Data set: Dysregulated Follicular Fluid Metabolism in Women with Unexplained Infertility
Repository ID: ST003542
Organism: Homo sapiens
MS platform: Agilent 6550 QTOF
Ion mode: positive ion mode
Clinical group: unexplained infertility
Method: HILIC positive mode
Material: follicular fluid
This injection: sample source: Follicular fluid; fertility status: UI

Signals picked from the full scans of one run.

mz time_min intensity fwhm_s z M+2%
595.5832 3.92 5.1e3 81 - -
131.0142 3.92 4.2e3 69 - -
166.0711 3.92 3.2e3 26 - -
276.0859 3.92 3.2e3 86 - -
258.2763 3.92 3.1e3 116 - -
318.2966 3.92 3.0e3 179 - -
685.4287 3.92 3.0e3 101 - -
294.9487 3.92 2.7e3 63 - -
335.0969 3.92 2.6e3 45 - -
245.1580 3.92 2.6e3 103 - -
243.1398 3.92 2.6e3 48 - -
223.9741 3.92 2.5e3 59 - -
267.1343 3.92 2.4e3 23 - -
121.0739 3.92 2.4e3 59 - -
388.1463 3.92 2.3e3 85 - -
334.1138 3.92 2.3e3 48 - -
455.3298 3.92 2.3e3 66 - -
455.1143 3.99 5.6e3 63 - -
251.0325 3.99 5.5e3 79 - -
152.1162 3.99 4.8e3 428 - -
623.6131 3.99 4.6e3 78 1 -
265.0009 3.99 3.0e3 75 - -
361.0910 3.99 3.0e3 30 - -
330.3331 3.99 2.6e3 166 - -
216.1319 3.99 2.5e3 79 - -
147.1585 3.99 2.3e3 21 - -
272.9672 3.99 2.2e3 52 - -
302.3025 4.06 5.0e3 556 - -
474.2616 4.06 4.6e3 165 - -
589.4546 4.06 3.9e3 69 - -
573.3190 4.06 3.8e3 76 - -
601.3500 4.06 3.4e3 73 - -
114.1262 4.06 3.1e3 75 - -
612.2837 4.06 2.5e3 50 - -
360.1551 4.06 2.5e3 82 - -
486.2883 4.06 2.5e3 125 - -
141.1005 4.06 2.4e3 22 - -
284.1697 4.06 2.4e3 60 - -
791.6802 4.06 2.4e3 17 - -
372.1825 4.06 2.2e3 31 - -
